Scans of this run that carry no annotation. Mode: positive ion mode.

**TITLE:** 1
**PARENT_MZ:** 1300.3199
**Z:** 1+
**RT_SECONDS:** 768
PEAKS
1300.321 | 1.00
362.027 | 0.01
361.025 | 0.03
360.028 | 0.02
359.029 | 0.02
357.067 | 0.03
356.070 | 0.02
355.070 | 0.03
301.059 | 0.03
300.063 | 0.02
299.062 | 0.03
287.007 | 0.03
286.010 | 0.02
285.008 | 0.04
226.951 | 0.03
218.230 | 0.02
167.055 | 0.03
91.058 | 0.02

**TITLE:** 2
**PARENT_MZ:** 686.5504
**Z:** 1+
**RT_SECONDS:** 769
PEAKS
686.552 | 0.04
445.273 | 0.03
392.307 | 0.03
389.211 | 0.06
377.283 | 0.05
333.148 | 0.05
281.189 | 0.04
277.086 | 0.03
268.264 | 0.04
225.127 | 0.03
221.154 | 0.04
165.091 | 0.17
89.060 | 0.03
75.100 | 0.04
74.097 | 1.00
60.045 | 0.10
58.074 | 0.04
57.071 | 0.68

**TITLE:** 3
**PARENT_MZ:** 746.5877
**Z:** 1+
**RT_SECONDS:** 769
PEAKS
700.579 | 0.03
680.608 | 0.12
679.604 | 0.55
678.600 | 1.00
472.394 | 0.02
130.086 | 0.03
115.087 | 0.03
90.977 | 0.04
89.060 | 0.02
85.102 | 0.03
74.097 | 0.12
71.086 | 0.06
62.982 | 0.03
59.050 | 0.03
57.071 | 0.09

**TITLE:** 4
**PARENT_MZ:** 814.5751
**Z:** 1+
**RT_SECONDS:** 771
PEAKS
681.601 | 0.02
680.607 | 0.11
679.603 | 0.48
678.600 | 1.00
303.344 | 0.05
135.003 | 0.03
95.086 | 0.02
90.977 | 0.05
85.101 | 0.02
83.086 | 0.03
75.100 | 0.02
74.097 | 0.34
71.086 | 0.04
67.055 | 0.02
59.050 | 0.03
57.071 | 0.09

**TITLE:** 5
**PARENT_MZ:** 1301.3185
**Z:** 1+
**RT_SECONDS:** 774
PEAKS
1301.319 | 1.00
1286.313 | 0.01
362.926 | 0.01
361.026 | 0.01
357.070 | 0.01
355.072 | 0.01
325.309 | 0.01
301.060 | 0.01
300.062 | 0.01
299.062 | 0.01
287.009 | 0.01
285.010 | 0.01
226.952 | 0.03
225.043 | 0.01
167.055 | 0.01
158.964 | 0.01
144.919 | 0.01
90.977 | 0.01

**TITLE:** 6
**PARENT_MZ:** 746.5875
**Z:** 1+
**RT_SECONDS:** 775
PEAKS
700.583 | 0.02
680.606 | 0.12
679.603 | 0.48
678.600 | 1.00
472.393 | 0.03
217.118 | 0.04
115.087 | 0.03
90.977 | 0.03
89.060 | 0.02
85.102 | 0.02
74.097 | 0.12
71.086 | 0.05
62.982 | 0.02
57.071 | 0.06

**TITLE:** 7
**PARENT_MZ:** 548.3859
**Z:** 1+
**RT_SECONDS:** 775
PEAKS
282.278 | 0.02
75.100 | 0.04
74.097 | 1.00
57.071 | 0.14

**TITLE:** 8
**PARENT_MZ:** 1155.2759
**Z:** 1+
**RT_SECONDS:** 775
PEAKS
1155.275 | 0.92
1089.661 | 0.03
709.490 | 0.03
426.326 | 0.03
362.928 | 0.07
285.009 | 0.04
227.956 | 0.06
226.977 | 0.05
226.951 | 1.00
163.963 | 0.03
158.964 | 0.60
135.117 | 0.04
121.101 | 0.04
100.112 | 0.11
90.977 | 0.71
86.010 | 0.02

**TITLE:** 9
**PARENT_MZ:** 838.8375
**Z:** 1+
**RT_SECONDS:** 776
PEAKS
704.612 | 0.02
430.913 | 0.05
362.926 | 0.16
303.339 | 0.02
294.939 | 0.05
227.955 | 0.03
226.951 | 1.00
158.964 | 0.52
90.977 | 0.47
74.097 | 0.57

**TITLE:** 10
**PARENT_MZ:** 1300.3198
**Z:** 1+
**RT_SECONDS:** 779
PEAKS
1300.321 | 1.00
362.025 | 0.02
361.025 | 0.03
359.029 | 0.02
358.068 | 0.02
357.067 | 0.03
356.072 | 0.02
355.068 | 0.02
301.060 | 0.03
300.063 | 0.02
299.062 | 0.04
287.008 | 0.03
286.010 | 0.02
285.008 | 0.03
226.951 | 0.03
225.043 | 0.02
167.055 | 0.03
91.057 | 0.02

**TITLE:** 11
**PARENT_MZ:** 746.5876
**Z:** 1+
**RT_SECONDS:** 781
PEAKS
731.533 | 0.02
700.582 | 0.02
680.607 | 0.12
679.603 | 0.51
678.600 | 1.00
473.397 | 0.03
472.393 | 0.06
90.977 | 0.03
86.097 | 0.19
85.102 | 0.02
74.097 | 0.09
71.086 | 0.05
57.071 | 0.06

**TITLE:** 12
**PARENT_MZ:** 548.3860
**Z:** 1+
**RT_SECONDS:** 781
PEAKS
495.266 | 0.19
477.412 | 0.02
475.397 | 0.02
439.203 | 0.23
383.140 | 0.18
327.078 | 0.29
298.347 | 0.02
98.984 | 0.02
75.100 | 0.05
74.097 | 1.00
71.086 | 0.02
57.071 | 0.24

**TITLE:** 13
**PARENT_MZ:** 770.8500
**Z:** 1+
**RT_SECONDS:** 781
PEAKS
704.614 | 0.05
362.926 | 0.09
294.938 | 0.04
227.955 | 0.04
226.951 | 1.00
158.964 | 0.55
136.062 | 0.05
90.977 | 0.62
74.097 | 0.12
57.070 | 0.03

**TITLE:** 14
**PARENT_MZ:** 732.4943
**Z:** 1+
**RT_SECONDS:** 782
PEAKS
212.900 | 0.04
210.905 | 0.48
114.962 | 0.34
98.985 | 1.00
74.097 | 0.57
72.081 | 0.02
71.086 | 0.04
57.071 | 0.11

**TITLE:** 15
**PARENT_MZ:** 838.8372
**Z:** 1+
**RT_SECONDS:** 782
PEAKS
430.914 | 0.05
362.926 | 0.19
303.324 | 0.02
294.939 | 0.05
227.955 | 0.05
226.951 | 1.00
174.128 | 0.02
158.964 | 0.54
90.977 | 0.52
74.097 | 0.07

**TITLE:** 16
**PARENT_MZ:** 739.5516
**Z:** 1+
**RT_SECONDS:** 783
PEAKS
610.400 | 0.02
554.338 | 0.03
553.334 | 0.03
498.275 | 0.04
497.272 | 0.05
496.269 | 0.02
441.209 | 0.04
440.207 | 0.02
385.146 | 0.02
129.988 | 0.02
76.104 | 0.02
75.100 | 0.27
74.097 | 1.00
58.074 | 0.04
57.071 | 0.15

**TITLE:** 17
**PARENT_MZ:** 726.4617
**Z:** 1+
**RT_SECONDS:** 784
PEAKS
726.465 | 0.02
688.445 | 0.02
687.442 | 0.14
686.438 | 0.61
685.435 | 1.00
282.279 | 0.02
74.097 | 0.02
60.045 | 0.04

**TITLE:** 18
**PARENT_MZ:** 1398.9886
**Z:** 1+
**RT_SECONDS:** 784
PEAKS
736.538 | 0.03
665.459 | 0.04
664.456 | 0.16
663.453 | 0.36
609.398 | 0.04
608.394 | 0.18
607.391 | 0.47
553.333 | 0.03
552.332 | 0.17
551.328 | 0.50
497.271 | 0.05
496.269 | 0.29
495.266 | 1.00
440.207 | 0.15
439.203 | 0.57
384.144 | 0.07
383.140 | 0.29
327.078 | 0.11

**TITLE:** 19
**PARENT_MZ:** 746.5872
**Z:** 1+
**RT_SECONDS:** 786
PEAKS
731.522 | 0.02
680.606 | 0.08
679.603 | 0.39
678.600 | 0.74
660.442 | 0.02
495.267 | 0.02
473.397 | 0.04
472.394 | 0.10
90.977 | 0.02
87.100 | 0.02
86.097 | 1.00
85.102 | 0.02
74.097 | 0.02
71.086 | 0.04
62.982 | 0.02
57.071 | 0.10

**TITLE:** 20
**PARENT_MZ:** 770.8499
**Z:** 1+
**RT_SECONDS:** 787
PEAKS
704.617 | 0.04
362.926 | 0.11
294.939 | 0.03
227.954 | 0.05
226.951 | 1.00
158.964 | 0.54
136.062 | 0.05
90.977 | 0.61
74.097 | 0.04

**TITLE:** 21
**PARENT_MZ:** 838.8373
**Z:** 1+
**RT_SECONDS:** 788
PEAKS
430.915 | 0.05
362.926 | 0.17
294.939 | 0.05
227.955 | 0.03
226.951 | 1.00
158.964 | 0.50
90.977 | 0.46
74.097 | 0.11

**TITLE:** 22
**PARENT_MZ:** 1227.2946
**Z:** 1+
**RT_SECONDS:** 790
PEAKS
1227.296 | 1.00
361.028 | 0.10
360.030 | 0.06
359.029 | 0.07
357.067 | 0.10
356.072 | 0.07
355.068 | 0.09
301.058 | 0.08
300.063 | 0.08
299.061 | 0.11
287.006 | 0.11
286.011 | 0.06
285.008 | 0.11
226.951 | 0.13
225.043 | 0.07
167.055 | 0.07
158.964 | 0.07
91.058 | 0.11

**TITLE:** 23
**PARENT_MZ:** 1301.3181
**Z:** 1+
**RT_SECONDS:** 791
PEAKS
1301.320 | 1.00
1287.304 | 0.01
1286.315 | 0.01
362.928 | 0.01
361.027 | 0.01
357.067 | 0.01
356.073 | 0.01
325.310 | 0.01
301.060 | 0.01
299.064 | 0.01
287.008 | 0.01
286.011 | 0.01
285.010 | 0.01
226.951 | 0.03
167.056 | 0.01
158.964 | 0.01
144.919 | 0.01
90.977 | 0.01

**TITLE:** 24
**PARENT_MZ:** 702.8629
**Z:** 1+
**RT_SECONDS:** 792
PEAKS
226.951 | 0.27
165.097 | 0.05
164.093 | 1.00
158.964 | 0.16
90.977 | 0.19
74.097 | 0.02

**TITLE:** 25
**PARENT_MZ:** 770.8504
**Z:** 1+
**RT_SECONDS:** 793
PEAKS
704.615 | 0.03
430.914 | 0.02
362.926 | 0.09
294.938 | 0.04
227.955 | 0.05
226.951 | 1.00
158.964 | 0.54
136.062 | 0.03
95.086 | 0.02
90.977 | 0.63
74.097 | 0.14
71.086 | 0.03
60.045 | 0.02
57.071 | 0.05

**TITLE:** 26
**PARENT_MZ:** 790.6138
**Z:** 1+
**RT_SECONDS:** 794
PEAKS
724.634 | 0.15
723.630 | 0.57
722.626 | 1.00
421.270 | 0.03
420.268 | 0.13
340.282 | 0.04
176.029 | 0.03
146.018 | 0.03
120.987 | 0.08
90.977 | 0.03
74.097 | 0.14
62.982 | 0.03
59.050 | 0.02
57.070 | 0.03

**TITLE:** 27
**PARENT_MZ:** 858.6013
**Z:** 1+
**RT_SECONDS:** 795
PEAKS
790.505 | 0.04
724.633 | 0.14
723.629 | 0.55
722.775 | 0.03
722.626 | 1.00
420.267 | 0.04
340.281 | 0.04
303.327 | 0.03
120.987 | 0.03
90.977 | 0.04
74.097 | 0.20

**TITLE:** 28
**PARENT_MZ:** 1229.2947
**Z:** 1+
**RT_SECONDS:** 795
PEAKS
1229.295 | 1.00
1147.786 | 0.01
722.635 | 0.01
720.901 | 0.01
460.342 | 0.01
408.893 | 0.01
361.029 | 0.01
357.072 | 0.02
356.068 | 0.01
342.027 | 0.01
303.336 | 0.02
265.963 | 0.02
243.272 | 0.01
226.952 | 0.08
158.964 | 0.05
91.057 | 0.01
90.977 | 0.05

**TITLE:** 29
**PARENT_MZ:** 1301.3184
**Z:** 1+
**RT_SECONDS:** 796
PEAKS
1301.320 | 1.00
362.027 | 0.01
361.028 | 0.01
358.070 | 0.01
357.067 | 0.02
356.072 | 0.01
325.310 | 0.01
301.059 | 0.01
299.062 | 0.01
287.007 | 0.01
286.011 | 0.01
285.007 | 0.01
226.951 | 0.02
223.174 | 0.01
167.056 | 0.01
158.964 | 0.01
144.919 | 0.01
90.977 | 0.01

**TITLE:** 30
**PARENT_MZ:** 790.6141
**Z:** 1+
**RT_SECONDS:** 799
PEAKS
724.633 | 0.13
723.630 | 0.56
722.626 | 1.00
421.273 | 0.03
420.269 | 0.13
340.281 | 0.03
301.211 | 0.02
146.019 | 0.03
120.987 | 0.08
74.097 | 0.06
62.982 | 0.03

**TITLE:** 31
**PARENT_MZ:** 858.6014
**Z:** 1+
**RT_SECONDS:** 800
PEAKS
724.633 | 0.11
723.630 | 0.54
722.626 | 1.00
420.268 | 0.04
340.282 | 0.04
120.988 | 0.03
90.977 | 0.02
74.097 | 0.11

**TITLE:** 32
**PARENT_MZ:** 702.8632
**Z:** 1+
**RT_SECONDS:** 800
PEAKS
684.641 | 0.03
666.628 | 0.02
283.283 | 0.06
282.279 | 0.05
265.274 | 0.04
264.268 | 0.03
226.951 | 0.27
165.097 | 0.05
164.093 | 1.00
158.964 | 0.17
95.086 | 0.04
90.977 | 0.20
89.060 | 0.03
81.070 | 0.03
74.097 | 0.04
67.055 | 0.02
60.045 | 0.15
57.071 | 0.03

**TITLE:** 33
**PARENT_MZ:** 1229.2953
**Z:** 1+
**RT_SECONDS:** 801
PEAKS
1229.295 | 1.00
723.622 | 0.02
722.634 | 0.04
626.446 | 0.05
625.445 | 0.05
355.074 | 0.02
303.313 | 0.03
302.061 | 0.02
301.058 | 0.02
299.062 | 0.02
298.036 | 0.02
286.010 | 0.02
226.952 | 0.09
216.997 | 0.13
167.056 | 0.02
158.964 | 0.05
91.058 | 0.03
90.977 | 0.06

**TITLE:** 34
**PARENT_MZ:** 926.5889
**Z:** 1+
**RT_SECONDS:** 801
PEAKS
723.628 | 0.03
722.627 | 0.08
420.270 | 0.05
226.951 | 0.16
158.964 | 0.50
120.987 | 0.02
90.977 | 1.00
74.097 | 0.08

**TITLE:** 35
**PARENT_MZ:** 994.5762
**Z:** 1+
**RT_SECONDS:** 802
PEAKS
724.638 | 0.05
723.629 | 0.23
722.626 | 0.44
421.270 | 0.05
420.269 | 0.25
227.954 | 0.02
226.951 | 0.66
158.964 | 0.70
146.018 | 0.03
120.988 | 0.08
90.977 | 1.00
74.097 | 0.14

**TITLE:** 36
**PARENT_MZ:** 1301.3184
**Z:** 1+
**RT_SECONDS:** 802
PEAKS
1301.319 | 1.00
361.028 | 0.01
357.069 | 0.01
356.069 | 0.01
355.071 | 0.01
325.309 | 0.01
301.059 | 0.01
300.062 | 0.01
299.061 | 0.01
287.006 | 0.01
286.011 | 0.01
285.011 | 0.01
226.950 | 0.02
225.042 | 0.01
217.000 | 0.02
158.964 | 0.01
144.919 | 0.01
91.058 | 0.01

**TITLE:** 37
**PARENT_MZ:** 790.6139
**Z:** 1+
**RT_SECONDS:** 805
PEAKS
724.633 | 0.14
723.630 | 0.55
722.627 | 1.00
421.271 | 0.03
420.269 | 0.12
340.282 | 0.04
146.019 | 0.03
120.987 | 0.09
74.097 | 0.05
62.982 | 0.02

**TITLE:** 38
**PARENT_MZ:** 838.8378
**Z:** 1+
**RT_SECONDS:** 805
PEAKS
704.616 | 0.07
567.470 | 0.03
430.909 | 0.03
362.926 | 0.18
303.326 | 0.02
294.939 | 0.05
227.954 | 0.04
226.951 | 1.00
216.867 | 0.10
158.964 | 0.47
90.977 | 0.45
74.097 | 0.40

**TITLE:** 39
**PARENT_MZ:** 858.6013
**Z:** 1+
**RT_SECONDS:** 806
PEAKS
725.636 | 0.02
724.632 | 0.12
723.630 | 0.56
722.626 | 1.00
420.268 | 0.06
340.283 | 0.04
120.987 | 0.03
74.097 | 0.08

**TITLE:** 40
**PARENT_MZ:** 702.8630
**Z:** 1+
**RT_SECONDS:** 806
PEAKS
684.642 | 0.03
284.285 | 0.03
283.282 | 0.08
282.279 | 0.05
265.274 | 0.04
264.268 | 0.04
226.951 | 0.32
165.097 | 0.05
164.093 | 1.00
158.964 | 0.20
95.086 | 0.04
90.977 | 0.23
89.060 | 0.03
81.070 | 0.04
74.097 | 0.05
67.055 | 0.03
60.045 | 0.18
57.071 | 0.04

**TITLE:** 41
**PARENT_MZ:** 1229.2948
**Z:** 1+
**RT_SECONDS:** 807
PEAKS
1229.295 | 1.00
722.625 | 0.03
474.501 | 0.02
373.341 | 0.02
357.064 | 0.02
328.181 | 0.02
303.327 | 0.03
302.063 | 0.02
299.062 | 0.02
287.009 | 0.03
226.952 | 0.07
158.964 | 0.05
95.086 | 0.02
91.058 | 0.02
90.977 | 0.06

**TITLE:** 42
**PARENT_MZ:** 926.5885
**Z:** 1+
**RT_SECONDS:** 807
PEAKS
723.633 | 0.04
722.627 | 0.07
420.269 | 0.04
226.951 | 0.15
158.964 | 0.48
120.988 | 0.03
90.977 | 1.00
74.097 | 0.09

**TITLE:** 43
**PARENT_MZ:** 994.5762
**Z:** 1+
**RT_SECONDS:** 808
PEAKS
724.628 | 0.04
723.630 | 0.22
722.627 | 0.43
421.273 | 0.05
420.270 | 0.23
226.977 | 0.02
226.951 | 0.61
216.995 | 0.07
158.964 | 0.66
146.019 | 0.03
120.988 | 0.08
90.977 | 1.00
74.097 | 0.14

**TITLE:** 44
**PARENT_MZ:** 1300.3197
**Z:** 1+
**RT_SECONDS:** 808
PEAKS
1300.322 | 1.00
362.026 | 0.02
361.027 | 0.03
360.028 | 0.02
359.028 | 0.03
358.068 | 0.02
357.067 | 0.03
356.070 | 0.02
355.069 | 0.02
301.059 | 0.03
300.061 | 0.02
299.062 | 0.03
287.006 | 0.03
286.009 | 0.02
285.008 | 0.03
226.952 | 0.02
225.042 | 0.02
167.055 | 0.03

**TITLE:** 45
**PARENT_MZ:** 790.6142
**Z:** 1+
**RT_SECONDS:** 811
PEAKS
724.634 | 0.14
723.630 | 0.54
722.627 | 1.00
421.271 | 0.03
420.269 | 0.13
340.281 | 0.03
176.029 | 0.02
146.019 | 0.03
120.987 | 0.10
74.097 | 0.06
62.982 | 0.03

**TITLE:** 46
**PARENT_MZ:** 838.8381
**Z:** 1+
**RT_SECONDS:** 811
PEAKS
705.617 | 0.06
704.617 | 0.13
567.474 | 0.02
430.913 | 0.05
362.926 | 0.19
294.937 | 0.07
227.955 | 0.04
226.951 | 1.00
158.964 | 0.53
90.977 | 0.46
74.097 | 0.37

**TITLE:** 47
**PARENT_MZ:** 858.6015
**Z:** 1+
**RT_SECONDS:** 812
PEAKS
724.632 | 0.12
723.629 | 0.55
722.627 | 1.00
420.269 | 0.05
340.281 | 0.04
303.325 | 0.03
120.988 | 0.04
74.097 | 0.08

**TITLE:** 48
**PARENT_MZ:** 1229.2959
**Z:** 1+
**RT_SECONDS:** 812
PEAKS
1229.296 | 1.00
723.636 | 0.02
722.629 | 0.04
361.028 | 0.02
303.336 | 0.05
301.060 | 0.02
226.952 | 0.11
188.011 | 0.01
158.964 | 0.05
147.147 | 0.01
130.114 | 0.02
129.988 | 0.01
93.070 | 0.02
90.977 | 0.07

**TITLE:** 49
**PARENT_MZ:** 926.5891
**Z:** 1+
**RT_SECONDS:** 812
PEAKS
723.633 | 0.03
722.627 | 0.09
420.270 | 0.05
226.952 | 0.16
158.964 | 0.48
120.988 | 0.02
90.977 | 1.00
74.097 | 0.06

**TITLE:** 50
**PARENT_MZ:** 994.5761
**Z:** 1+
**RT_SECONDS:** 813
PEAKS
724.636 | 0.05
723.630 | 0.25
722.627 | 0.45
421.272 | 0.07
420.269 | 0.25
227.956 | 0.02
226.951 | 0.68
217.151 | 0.06
176.030 | 0.02
158.964 | 0.71
146.019 | 0.03
120.987 | 0.09
90.977 | 1.00
74.097 | 0.07

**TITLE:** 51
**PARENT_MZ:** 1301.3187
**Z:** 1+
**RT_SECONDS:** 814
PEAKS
1301.320 | 1.00
1287.301 | 0.01
1286.294 | 0.01
722.619 | 0.01
430.916 | 0.01
363.024 | 0.01
362.926 | 0.01
361.028 | 0.01
325.312 | 0.01
301.060 | 0.01
285.011 | 0.01
226.951 | 0.06
223.151 | 0.01
216.923 | 0.01
167.056 | 0.01
158.964 | 0.02
144.919 | 0.01
90.977 | 0.02

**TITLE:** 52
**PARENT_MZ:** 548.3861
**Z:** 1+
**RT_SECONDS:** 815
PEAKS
303.329 | 0.02
298.344 | 0.03
226.951 | 0.12
158.964 | 0.28
90.977 | 0.65
82.945 | 0.04
80.948 | 0.02
75.100 | 0.03
74.097 | 1.00
73.029 | 0.02
64.978 | 0.05
57.071 | 0.11

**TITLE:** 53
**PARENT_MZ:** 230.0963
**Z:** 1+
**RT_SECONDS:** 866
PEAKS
230.096 | 1.00
203.094 | 0.07
187.149 | 0.08
175.112 | 0.06
173.133 | 0.08
159.117 | 0.07
157.101 | 0.06
149.096 | 0.06
149.060 | 0.11
145.101 | 0.12
135.081 | 0.06
133.101 | 0.06
131.085 | 0.08
121.101 | 0.06
119.086 | 0.08
105.070 | 0.10
95.086 | 0.07
81.070 | 0.06

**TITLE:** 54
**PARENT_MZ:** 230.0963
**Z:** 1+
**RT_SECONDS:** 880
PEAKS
230.096 | 1.00
205.122 | 0.06
187.148 | 0.08
185.133 | 0.06
174.128 | 0.11
173.133 | 0.10
161.096 | 0.07
159.117 | 0.06
157.100 | 0.07
149.059 | 0.10
145.101 | 0.11
143.085 | 0.08
133.102 | 0.07
131.085 | 0.06
119.085 | 0.09
105.071 | 0.07
81.070 | 0.06
69.070 | 0.06

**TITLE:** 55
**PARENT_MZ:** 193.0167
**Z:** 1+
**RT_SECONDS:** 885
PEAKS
188.925 | 0.92
170.914 | 0.75
147.117 | 0.76
138.066 | 0.80
135.117 | 0.64
133.101 | 0.50
129.073 | 0.49
121.101 | 0.57
119.086 | 0.65
109.101 | 0.56
107.086 | 0.63
105.070 | 0.72
95.086 | 1.00
93.070 | 0.89
91.054 | 0.58
81.070 | 0.59
69.070 | 0.53
57.071 | 0.49

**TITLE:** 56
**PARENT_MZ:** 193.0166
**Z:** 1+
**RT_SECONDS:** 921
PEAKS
167.055 | 0.57
149.096 | 0.64
147.116 | 0.90
138.066 | 0.99
135.117 | 0.94
129.072 | 0.61
123.080 | 0.55
121.101 | 0.67
119.085 | 0.69
109.065 | 0.57
107.086 | 0.91
105.070 | 0.72
104.071 | 1.00
97.065 | 0.58
95.086 | 0.70
93.070 | 0.88
81.070 | 0.63
56.050 | 0.67

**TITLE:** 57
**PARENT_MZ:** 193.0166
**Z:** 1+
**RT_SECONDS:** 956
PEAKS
169.034 | 0.61
167.056 | 0.79
147.117 | 0.63
138.066 | 0.74
135.117 | 0.58
129.073 | 0.58
121.101 | 0.62
109.102 | 0.59
109.065 | 0.66
107.086 | 0.97
104.071 | 1.00
95.086 | 0.86
93.070 | 0.98
81.070 | 0.77
73.047 | 0.57
69.071 | 0.56
57.070 | 0.78
56.050 | 0.64

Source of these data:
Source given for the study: environmental samples
Mass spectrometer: Q Exactive HF
Preparation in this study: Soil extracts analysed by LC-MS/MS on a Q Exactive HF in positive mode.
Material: forest soil
Method: positive mode LC-MS/MS, Q Exactive HF
Setting: forest
Project: Tuebingen Forest Soil Meta-Metabolome
